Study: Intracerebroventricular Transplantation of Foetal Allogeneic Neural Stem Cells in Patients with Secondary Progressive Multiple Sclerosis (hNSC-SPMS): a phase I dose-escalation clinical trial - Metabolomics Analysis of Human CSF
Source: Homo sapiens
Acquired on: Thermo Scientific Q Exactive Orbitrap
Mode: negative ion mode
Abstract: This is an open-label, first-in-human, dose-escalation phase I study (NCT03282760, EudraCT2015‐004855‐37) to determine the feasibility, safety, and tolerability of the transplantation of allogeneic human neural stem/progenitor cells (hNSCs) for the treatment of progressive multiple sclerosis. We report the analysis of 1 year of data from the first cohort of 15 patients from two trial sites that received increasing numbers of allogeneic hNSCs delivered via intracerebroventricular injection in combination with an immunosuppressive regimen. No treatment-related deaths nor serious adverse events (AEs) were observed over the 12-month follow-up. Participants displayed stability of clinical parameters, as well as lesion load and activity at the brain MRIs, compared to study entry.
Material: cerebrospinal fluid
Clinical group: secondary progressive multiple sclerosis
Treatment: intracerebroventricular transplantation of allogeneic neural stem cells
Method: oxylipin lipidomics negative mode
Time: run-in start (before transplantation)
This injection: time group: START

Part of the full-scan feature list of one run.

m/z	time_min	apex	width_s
447.144	4.49	3.6e4	6
379.156	4.49	2.6e5	8
279.163	4.49	2.4e5	2
313.164	4.49	1.8e5	7
523.061	4.49	1.7e5	2
369.127	4.49	5.8e4	8
431.124	4.49	5.7e4	4
145.049	4.49	5.6e4	12
432.033	4.49	5.6e4	2
182.081	4.49	2.4e4	19
160.973	4.49	2.2e4	6
270.215	4.50	2.1e4	11
451.023	4.50	8.4e4	2
409.272	4.51	5.6e4	3
313.238	4.51	4.8e4	3
210.070	4.51	3.6e4	8
729.480	4.51	3.6e4	2
125.071	4.51	3.6e4	20
183.011	4.51	3.2e4	6
201.037	4.51	2.7e4	19
185.042	4.51	2.4e4	8
411.019	4.52	4.8e4	2
479.018	4.52	3.9e4	2
594.123	4.52	3.4e4	19
147.065	4.52	2.2e4	10
289.937	4.52	2.0e4	17
173.030	4.52	1.9e4	18
447.064	4.52	2.9e5	5
423.044	4.52	4.7e4	3
463.077	4.52	3.9e4	3
410.021	4.52	2.7e4	3
529.305	4.53	4.2e4	3
313.043	4.53	3.5e4	5
465.214	4.53	3.4e4	2
134.035	4.53	3.0e4	19
573.331	4.53	2.7e4	3
485.279	4.53	8.2e4	2
157.097	4.53	3.0e4	19
108.044	4.53	2.7e4	19
105.044	4.53	2.7e4	19
489.214	4.53	2.5e4	3
107.024	4.53	2.0e4	18
441.252	4.54	1.6e5	2
511.234	4.54	6.8e4	20
345.132	4.54	6.0e4	2
132.055	4.54	2.3e4	18
256.236	4.54	2.0e4	17
446.085	4.55	4.7e4	19
327.094	4.55	3.8e4	3
439.153	4.55	2.1e4	18
303.989	4.55	2.0e4	18
571.111	4.55	2.0e4	17
341.270	4.55	5.1e4	3
314.168	4.55	2.8e4	6
789.423	4.55	2.7e4	3
158.892	4.55	2.5e4	18
165.066	4.56	2.3e4	15
385.260	4.56	2.1e4	2
485.020	4.57	2.3e4	3
118.926	4.57	2.2e4	19
179.056	4.57	2.9e4	3
164.821	4.57	2.2e4	3
407.257	4.58	1.6e5	2
159.893	4.58	4.0e4	19
291.200	4.58	3.7e4	4
411.158	4.58	3.6e4	19
405.035	4.58	2.7e4	4
146.922	4.58	2.6e4	19
242.943	4.58	2.3e4	18
192.928	4.58	2.1e4	18
185.081	4.58	2.0e4	19
409.273	4.58	8.6e4	2
227.004	4.58	3.2e4	4
583.433	4.59	2.8e4	3
305.176	4.60	1.9e5	8
213.149	4.60	5.3e4	23
434.012	4.60	2.3e4	7
307.047	4.61	4.3e4	4
503.286	4.61	3.1e4	2
216.124	4.61	2.7e4	20
233.028	4.61	2.6e4	4
373.163	4.61	2.2e4	7
291.016	4.61	2.5e4	3
201.113	4.61	2.2e4	17
300.043	4.62	1.1e5	3
316.057	4.62	6.9e4	3
317.054	4.62	5.1e4	3
425.071	4.62	5.0e4	3
301.041	4.62	4.7e4	3
588.331	4.62	4.1e4	3
424.074	4.62	3.4e4	3
365.035	4.62	3.0e4	3
297.581	4.62	2.9e4	2
243.196	4.62	7.0e4	3
524.278	4.62	2.7e4	2
199.170	4.62	2.6e4	4
164.821	4.62	2.2e4	5
479.017	4.63	4.7e4	2
635.037	4.64	2.4e5	2
645.066	4.64	1.9e5	2
576.997	4.64	4.5e4	2
689.092	4.64	4.2e4	3
683.092	4.64	2.1e4	2
418.958	4.64	1.1e5	2
667.048	4.64	1.1e5	3
759.043	4.64	5.0e4	2
223.375	4.64	3.1e4	4
581.050	4.64	2.9e4	3
713.053	4.64	2.4e4	2
569.067	4.64	2.1e4	4
205.159	4.65	7.5e4	2
164.818	4.65	3.8e4	6
222.679	4.65	2.5e4	6
662.056	4.65	2.3e4	3
499.072	4.66	3.4e4	4
249.978	4.66	2.3e4	18
564.331	4.66	3.3e4	2
583.119	4.67	2.9e5	2
241.039	4.67	2.3e5	3
573.091	4.67	1.5e5	2
282.995	4.67	1.4e5	5
523.062	4.67	6.2e4	3
403.092	4.67	5.4e4	2
379.189	4.67	5.2e4	2
537.114	4.67	4.7e4	3
577.086	4.67	3.0e4	2
449.098	4.67	2.9e4	2
627.146	4.67	2.7e4	2
283.994	4.67	2.7e4	3
242.037	4.67	2.6e4	2
323.190	4.68	6.1e4	3
317.037	4.68	5.4e4	3
160.892	4.68	4.0e4	19
399.275	4.68	3.3e4	3
335.190	4.69	2.0e5	3
527.020	4.69	4.8e4	3
116.920	4.69	2.9e4	18
495.049	4.70	2.6e5	3
299.259	4.70	1.4e5	3
449.043	4.70	8.8e4	3
485.020	4.70	3.6e4	3
367.245	4.70	2.3e4	10
115.919	4.71	2.2e5	21
259.119	4.71	4.9e4	2
389.041	4.71	4.6e4	9
493.069	4.72	1.5e5	3
483.041	4.72	3.5e4	2
316.948	4.72	2.5e4	19
327.254	4.73	2.4e4	3
393.172	4.73	2.1e5	9
328.184	4.73	2.8e4	5
499.072	4.74	4.1e4	3
333.138	4.74	3.9e4	4
383.143	4.74	3.7e4	6
461.159	4.74	3.1e4	6
509.100	4.74	3.1e4	3
361.167	4.76	6.4e4	3
653.302	4.76	3.0e4	3
379.143	4.76	2.4e4	3
523.062	4.76	3.1e5	2
567.438	4.76	2.9e5	5
367.216	4.76	4.0e4	3
451.022	4.76	2.5e4	2
559.039	4.76	2.2e4	3
393.105	4.76	2.2e4	4
295.031	4.76	2.0e4	3
635.425	4.77	4.0e4	4
331.213	4.77	3.1e4	2
659.118	4.78	1.0e5	3
271.228	4.78	9.8e4	3
649.089	4.78	3.4e4	2
434.991	4.78	2.5e4	2
627.495	4.78	2.0e4	3
525.041	4.78	7.6e4	2
583.029	4.79	3.1e4	2
411.242	4.79	2.1e4	1
313.042	4.80	2.0e5	3
493.124	4.80	1.3e5	2
339.290	4.80	8.5e4	2
685.116	4.80	7.1e4	1
671.416	4.80	6.9e4	2
443.063	4.80	4.3e4	2
471.080	4.80	3.7e4	1
153.102	4.80	2.7e4	19
407.086	4.80	1.7e5	2
450.044	4.80	3.7e4	2
387.061	4.81	1.0e5	2
356.187	4.81	6.6e4	1
402.245	4.81	5.5e4	2
613.076	4.82	2.1e5	3
527.020	4.82	1.9e5	3
221.048	4.82	2.7e5	2
551.147	4.82	2.6e5	2
227.004	4.82	2.4e5	3
169.033	4.82	2.4e5	2
511.116	4.82	2.1e5	2
431.032	4.82	2.1e5	3
436.082	4.82	2.1e5	3
137.026	4.82	2.0e5	3
223.678	4.82	1.4e5	3
192.980	4.82	1.2e5	3
240.666	4.82	1.1e5	4
120.055	4.82	9.7e4	3
565.163	4.82	8.7e4	3
242.038	4.83	2.5e5	2
433.012	4.83	1.7e5	3
103.039	4.83	1.6e5	24
358.993	4.83	1.3e5	4
449.044	4.83	1.3e5	6
158.977	4.83	1.2e5	3
152.967	4.83	1.1e5	4
168.019	4.83	1.1e5	3
357.014	4.83	3.0e5	3
118.961	4.83	2.5e5	2
226.007	4.83	2.2e5	3
207.087	4.83	2.1e5	3
284.085	4.83	1.8e5	3
147.029	4.83	1.4e5	3
222.318	4.83	1.4e5	3
307.034	4.83	1.3e5	3
133.985	4.83	1.3e5	2
593.453	4.83	1.2e5	3
299.051	4.83	1.2e5	4
126.055	4.83	1.0e5	5
139.006	4.83	7.4e4	32
271.013	4.84	2.9e5	2
159.975	4.84	1.2e5	3
132.975	4.84	9.5e4	3
377.038	4.84	2.0e5	2
238.678	4.84	2.0e5	3
282.994	4.84	2.0e5	4
121.028	4.85	5.8e4	6
443.349	4.85	1.2e5	2
300.043	4.86	1.2e5	3
659.027	4.86	9.2e4	4
511.233	4.86	8.3e4	26
447.333	4.86	7.7e4	2
615.073	4.86	6.7e4	2
257.175	4.86	5.5e4	4
465.111	4.86	5.1e4	3
160.892	4.86	4.0e4	25
505.051	4.86	1.5e5	2
656.160	4.86	1.1e5	26
267.157	4.86	6.3e4	1
315.058	4.87	2.5e5	2
423.074	4.87	1.7e5	2
523.061	4.87	9.1e4	2
614.076	4.87	5.5e4	2
222.938	4.87	5.3e4	2
477.129	4.87	3.3e4	3
300.025	4.87	1.8e5	3
131.070	4.87	6.9e4	1
162.892	4.87	6.2e4	25
185.117	4.87	5.5e4	14
164.082	4.87	4.4e4	5
289.166	4.87	4.4e4	2
743.140	4.87	3.4e4	9
161.893	4.87	3.2e4	8
167.082	4.87	3.1e4	16
379.156	4.87	2.9e4	24
201.037	4.87	2.5e4	13
657.158	4.88	7.8e4	16
593.122	4.88	7.8e4	26
249.149	4.88	5.4e4	3
583.029	4.88	4.8e4	2
156.894	4.88	4.6e4	24
586.987	4.88	4.5e4	2
178.098	4.88	4.5e4	24
187.097	4.88	4.4e4	24
201.149	4.88	2.0e4	3
299.259	4.89	7.0e4	3
118.926	4.89	2.7e4	12
243.160	4.89	1.9e4	13
375.024	4.89	5.8e4	3
159.893	4.89	3.6e4	25
429.297	4.89	3.3e4	2
257.212	4.89	2.4e4	5
202.108	4.89	2.1e4	8
112.039	4.89	2.1e4	23
212.129	4.89	2.0e4	5
483.041	4.90	7.1e4	3
411.158	4.90	3.1e4	14
520.385	4.90	2.7e4	2
392.074	4.90	2.3e4	2
171.102	4.90	6.3e4	26
149.071	4.90	4.2e4	16
653.301	4.90	3.6e4	2
416.980	4.90	2.4e4	3
298.156	4.90	2.0e4	23
134.035	4.91	2.5e4	24
745.138	4.91	2.1e4	13
597.081	4.91	1.5e5	3
369.301	4.92	5.5e4	3
566.346	4.92	3.6e4	3
447.333	4.92	3.6e4	2
224.377	4.92	2.2e4	2
225.377	4.92	2.1e4	2
240.447	4.92	2.0e4	2
467.123	4.93	6.4e4	4
151.012	4.93	2.4e4	5
275.150	4.93	2.3e4	2
445.317	4.93	4.5e4	3
730.179	4.94	4.2e4	14
509.100	4.94	2.3e5	3
301.006	4.94	2.2e5	3
540.331	4.94	2.0e5	3
499.072	4.94	1.8e5	3
419.051	4.94	1.6e5	3
441.032	4.94	1.3e5	3
343.052	4.94	1.2e5	3
347.244	4.94	9.1e4	3
228.966	4.94	9.0e4	3
553.127	4.94	8.6e4	3
303.002	4.94	4.0e4	2
377.038	4.94	3.8e4	3
491.090	4.94	3.7e4	3
347.011	4.94	3.2e4	2
608.319	4.94	2.6e4	2
567.142	4.94	2.1e4	3
480.309	4.94	1.9e4	3
645.066	4.95	1.8e5	3
635.036	4.95	5.3e4	3
667.047	4.95	3.2e4	2
405.193	4.95	2.5e4	3
409.136	4.95	2.5e4	3
585.449	4.95	2.1e4	3
583.029	4.96	8.0e4	3
509.008	4.96	5.1e4	3
635.426	4.96	4.7e4	4
627.495	4.96	2.3e4	4
503.067	4.96	2.3e4	3
450.061	4.96	1.0e5	8
647.108	4.96	4.3e4	2
208.976	4.96	3.0e4	7
341.270	4.96	2.9e4	2
655.069	4.96	2.8e4	4
227.165	4.96	2.7e4	23
269.212	4.97	1.0e5	12
261.135	4.97	3.3e4	3
407.187	4.98	1.3e5	6
165.260	4.98	3.5e4	2
133.039	4.98	2.2e4	24
593.453	4.99	5.8e4	5
397.158	4.99	2.0e4	9
597.081	5.00	1.4e5	3
341.196	5.00	6.9e4	7
643.086	5.00	4.7e4	2
472.328	5.00	3.4e4	3
138.055	5.00	2.6e4	13
229.144	5.00	2.1e4	12
423.074	5.01	1.2e5	3
727.443	5.01	2.9e4	2
343.052	5.01	1.8e5	3
499.072	5.01	1.8e5	3
441.032	5.01	1.6e5	3
228.966	5.01	1.2e5	3
271.013	5.01	7.6e4	3
553.127	5.01	7.1e4	2
377.038	5.01	4.4e4	3
303.002	5.01	4.0e4	3
347.011	5.01	4.0e4	2
229.965	5.01	2.3e4	2
253.075	5.01	1.9e4	2
419.051	5.02	2.6e5	3
463.095	5.02	2.4e5	3
544.385	5.02	1.0e5	3
302.005	5.02	6.0e4	3
341.206	5.02	4.0e4	6
446.161	5.02	2.7e4	3
307.195	5.03	1.2e5	3
347.244	5.03	1.1e5	3
224.032	5.03	7.8e4	5
283.264	5.03	7.7e4	4
299.202	5.03	6.2e4	2
227.201	5.03	6.1e4	3
337.215	5.03	3.8e4	2
432.033	5.03	2.4e4	6
507.049	5.03	2.2e4	3
634.334	5.03	1.9e4	2
226.006	5.03	1.8e5	6
566.346	5.03	1.5e5	3
323.220	5.03	4.2e4	3
157.086	5.03	3.8e4	24
451.059	5.03	3.5e4	3
256.236	5.03	2.8e4	7
408.191	5.03	2.7e4	6
381.232	5.04	2.1e5	3
227.004	5.04	1.3e5	6
463.234	5.04	6.1e4	25
653.406	5.04	6.0e4	2
611.132	5.04	2.0e4	3
647.109	5.04	2.3e5	2
509.100	5.04	1.1e5	3
613.075	5.04	7.5e4	3
307.047	5.04	7.1e4	2
433.012	5.04	6.0e4	5
159.008	5.04	3.8e4	2
316.948	5.04	3.6e4	15
291.016	5.04	3.3e4	2
233.028	5.04	3.1e4	3
